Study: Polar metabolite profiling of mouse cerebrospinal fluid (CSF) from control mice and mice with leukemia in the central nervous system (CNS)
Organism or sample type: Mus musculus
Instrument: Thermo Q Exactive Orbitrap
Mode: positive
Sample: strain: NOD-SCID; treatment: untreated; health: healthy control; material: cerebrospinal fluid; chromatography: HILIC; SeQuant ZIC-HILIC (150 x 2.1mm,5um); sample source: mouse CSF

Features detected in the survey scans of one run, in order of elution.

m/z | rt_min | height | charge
432.112 | 10.94 | 7.3e5 | -
264.107 | 10.94 | 6.1e5 | -
450.123 | 10.94 | 5.9e5 | -
440.139 | 10.94 | 5.0e5 | -
418.097 | 10.94 | 4.7e5 | -
383.128 | 10.94 | 2.5e5 | -
446.091 | 10.94 | 2.4e5 | -
156.149 | 10.94 | 2.3e5 | -
175.144 | 10.96 | 7.8e5 | -
349.123 | 10.96 | 5.2e5 | -
412.108 | 10.96 | 4.6e5 | -
274.103 | 10.96 | 2.9e5 | -
360.053 | 10.96 | 2.6e5 | -
512.160 | 10.96 | 2.2e5 | -
385.085 | 10.99 | 7.3e5 | -
294.117 | 10.99 | 7.0e5 | -
301.066 | 10.99 | 2.7e5 | -
318.092 | 11.01 | 2.3e6 | 1
348.055 | 11.01 | 7.5e5 | -
340.123 | 11.01 | 5.6e5 | -
326.217 | 11.01 | 5.6e5 | 2
246.060 | 11.04 | 2.6e6 | 1
261.071 | 11.04 | 2.2e6 | 1
338.071 | 11.04 | 1.6e6 | -
234.060 | 11.04 | 1.2e6 | -
249.060 | 11.04 | 9.2e5 | -
161.055 | 11.04 | 8.7e5 | -
408.113 | 11.04 | 7.9e5 | -
219.049 | 11.04 | 6.9e5 | -
484.129 | 11.04 | 5.9e5 | -
364.086 | 11.04 | 5.7e5 | -
388.086 | 11.04 | 4.7e5 | -
489.084 | 11.04 | 3.6e5 | -
422.092 | 11.04 | 3.6e5 | -
370.097 | 11.04 | 3.4e5 | -
416.081 | 11.04 | 2.8e5 | -
460.107 | 11.04 | 2.7e5 | -
345.092 | 11.04 | 2.2e5 | -
340.086 | 11.07 | 2.6e6 | 1
358.133 | 11.07 | 2.3e6 | -
282.081 | 11.07 | 1.9e6 | -
260.076 | 11.07 | 1.6e6 | -
277.055 | 11.07 | 1.5e6 | 1
324.092 | 11.07 | 1.5e6 | -
310.076 | 11.07 | 1.2e6 | -
304.065 | 11.07 | 1.2e6 | -
312.091 | 11.07 | 1.1e6 | -
274.055 | 11.07 | 8.7e5 | -
228.050 | 11.07 | 8.0e5 | -
231.049 | 11.07 | 6.9e5 | -
406.097 | 11.07 | 6.7e5 | -
252.071 | 11.07 | 6.5e5 | -
320.060 | 11.07 | 6.4e5 | -
376.086 | 11.07 | 6.0e5 | -
298.055 | 11.07 | 5.6e5 | -
307.076 | 11.07 | 4.6e5 | -
149.023 | 11.07 | 4.5e5 | -
346.076 | 11.07 | 4.4e5 | -
337.171 | 11.07 | 4.3e5 | -
351.102 | 11.07 | 4.1e5 | -
351.031 | 11.07 | 3.8e5 | -
466.117 | 11.07 | 3.7e5 | -
404.081 | 11.07 | 3.6e5 | -
448.107 | 11.07 | 3.5e5 | -
393.102 | 11.07 | 3.3e5 | -
361.075 | 11.07 | 3.3e5 | -
175.071 | 11.07 | 3.0e5 | -
167.034 | 11.07 | 3.0e5 | -
313.051 | 11.07 | 2.6e5 | -
405.065 | 11.07 | 2.4e5 | -
201.039 | 11.07 | 2.4e5 | -
265.055 | 11.07 | 2.3e5 | -
386.070 | 11.07 | 2.1e5 | -
398.071 | 11.07 | 2.1e5 | -
312.071 | 11.07 | 2.1e5 | -
363.091 | 11.07 | 2.0e5 | -
335.058 | 11.09 | 2.4e6 | 1
231.011 | 11.09 | 1.4e6 | -
259.044 | 11.09 | 4.2e5 | -
231.061 | 11.09 | 3.8e5 | -
241.066 | 11.09 | 3.7e5 | -
447.018 | 11.09 | 3.7e5 | -
309.092 | 11.09 | 2.5e5 | -
155.034 | 11.09 | 2.1e5 | -
440.103 | 11.09 | 2.0e5 | -
226.055 | 11.12 | 2.6e6 | -
442.062 | 11.12 | 1.7e6 | 1
198.027 | 11.12 | 8.4e5 | -
200.040 | 11.12 | 5.8e5 | -
165.051 | 11.12 | 5.5e5 | -
213.039 | 11.12 | 4.8e5 | -
308.060 | 11.12 | 4.5e5 | -
185.044 | 11.12 | 4.3e5 | -
454.997 | 11.12 | 3.0e5 | -
169.013 | 11.12 | 2.4e5 | -
173.055 | 11.12 | 2.1e5 | -
237.079 | 11.12 | 2.0e5 | -
339.102 | 11.15 | 1.3e6 | -
295.065 | 11.15 | 1.2e6 | -
320.097 | 11.15 | 1.1e6 | -
